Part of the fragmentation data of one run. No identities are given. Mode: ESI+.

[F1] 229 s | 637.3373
343.173 34
344.181 100
345.184 21
469.268 19
470.272 6
512.251 13
513.253 4
637.338 40

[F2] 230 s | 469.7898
80.056 9
89.062 97
102.068 12
124.083 13
133.088 100
144.080 16
155.102 10
177.116 57
221.142 14
344.180 32

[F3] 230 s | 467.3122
89.061 69
102.070 15
120.084 17
124.084 15
133.089 100
134.092 12
144.080 11
177.117 46
221.142 12
344.181 33

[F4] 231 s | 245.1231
72.083 9
99.094 9
151.089 100
152.091 8
169.100 46
170.103 5

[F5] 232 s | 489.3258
80.056 5
89.062 75
102.069 11
124.084 11
133.089 100
144.080 22
155.103 10
166.093 8
177.116 54
221.143 15

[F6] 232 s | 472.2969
89.061 18
102.070 10
126.095 6
133.088 20
166.090 18
177.116 6
344.178 5
345.188 100
346.191 21
470.275 44

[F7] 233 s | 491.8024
86.098 16
89.061 83
102.069 16
120.082 14
124.082 12
133.088 100
144.080 17
166.093 12
177.115 41
221.143 18

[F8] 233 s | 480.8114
84.084 10
86.098 14
87.045 20
89.061 68
102.070 29
131.071 10
133.088 100
155.102 11
177.117 28
479.263 11

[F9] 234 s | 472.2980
86.098 7
120.083 6
166.089 10
180.106 8
199.184 9
227.180 9
285.167 6
345.188 100
346.191 22
470.276 49

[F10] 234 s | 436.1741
151.090 42
152.093 5
169.100 18
284.134 16
285.138 3
299.121 15
344.157 3
407.134 4
408.142 4
436.174 100

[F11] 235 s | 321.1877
83.087 18
108.083 93
126.094 31
136.078 82
150.094 100
151.098 10
168.105 84
178.090 43
196.101 21
233.169 8

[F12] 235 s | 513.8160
87.045 9
89.061 75
102.069 10
124.083 16
133.089 100
144.079 30
166.092 13
177.115 48
221.142 10
229.160 11

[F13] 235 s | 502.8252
87.047 10
89.062 79
102.069 16
124.083 13
131.074 9
133.088 100
134.090 8
155.101 10
177.116 43
221.147 10

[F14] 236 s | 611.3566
301.161 13
329.157 6
343.173 19
344.180 45
345.185 10
468.259 100
469.263 33
470.266 7
593.345 57
594.348 26

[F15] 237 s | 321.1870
83.088 21
108.083 94
126.094 37
136.078 100
150.094 91
168.106 64
178.089 35
196.101 22
233.170 14
275.184 12

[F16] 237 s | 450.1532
151.089 34
152.092 4
169.100 20
284.134 11
299.120 19
344.156 9
404.141 5
421.117 6
422.121 5
450.154 100

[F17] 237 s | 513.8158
73.031 19
86.097 17
87.045 20
89.062 94
102.069 36
120.081 11
124.083 22
133.088 100
144.078 11
177.117 31

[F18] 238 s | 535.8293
89.061 84
102.069 18
124.082 14
129.105 8
133.088 100
144.079 35
155.102 8
166.093 21
177.116 50
221.143 16

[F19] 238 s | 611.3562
301.160 11
329.155 6
343.173 15
344.180 35
345.184 8
468.259 100
469.261 35
470.267 7
593.344 60
594.347 22

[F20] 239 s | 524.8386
80.056 16
87.046 16
89.061 83
102.069 13
120.083 12
133.089 100
144.077 14
177.115 50
221.142 20
229.158 14

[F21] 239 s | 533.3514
89.061 80
102.068 19
117.095 11
129.103 13
133.088 100
134.092 14
144.080 40
159.096 11
166.094 25
177.115 48

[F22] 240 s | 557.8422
89.061 76
102.069 9
124.083 11
133.088 100
134.092 7
144.079 32
166.093 18
177.116 48
188.108 11
221.142 13

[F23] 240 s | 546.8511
89.061 73
102.069 12
124.082 14
133.088 100
144.079 15
155.101 7
166.093 10
177.115 42
221.142 7
545.290 8

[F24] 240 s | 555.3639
89.061 75
102.069 10
133.088 100
134.091 9
144.080 26
155.101 9
166.092 16
177.115 48
188.105 9
221.142 19

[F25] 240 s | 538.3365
89.061 100
102.070 32
120.085 18
124.082 16
129.104 23
133.088 96
134.092 14
177.116 16
178.119 12
221.142 9

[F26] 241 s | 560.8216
86.097 2
89.061 11
129.105 5
131.072 2
133.087 14
144.079 10
166.094 4
177.116 11
221.144 3
560.821 100

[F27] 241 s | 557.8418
80.058 10
86.096 12
87.045 11
89.062 64
124.083 15
133.087 100
144.079 38
166.093 20
177.116 34
221.142 19

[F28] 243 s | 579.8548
89.061 81
102.069 16
117.093 7
124.083 10
133.088 100
144.079 30
166.093 23
177.115 60
188.106 11
221.141 25

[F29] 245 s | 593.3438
343.172 50
344.179 100
345.182 23
468.257 23
469.264 19
470.268 6
593.343 41

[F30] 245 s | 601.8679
87.046 10
89.061 51
124.081 13
133.088 100
144.079 27
155.101 10
166.093 22
177.114 63
188.105 11
221.143 19

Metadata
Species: Homo sapiens
Instrument: maXis
Preparation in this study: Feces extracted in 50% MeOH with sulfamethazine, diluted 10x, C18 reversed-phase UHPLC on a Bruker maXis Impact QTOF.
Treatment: with buffer
Method: C18 RP-UHPLC, Bruker maXis Impact
Material: feces
Extract: 50% methanol
Clinical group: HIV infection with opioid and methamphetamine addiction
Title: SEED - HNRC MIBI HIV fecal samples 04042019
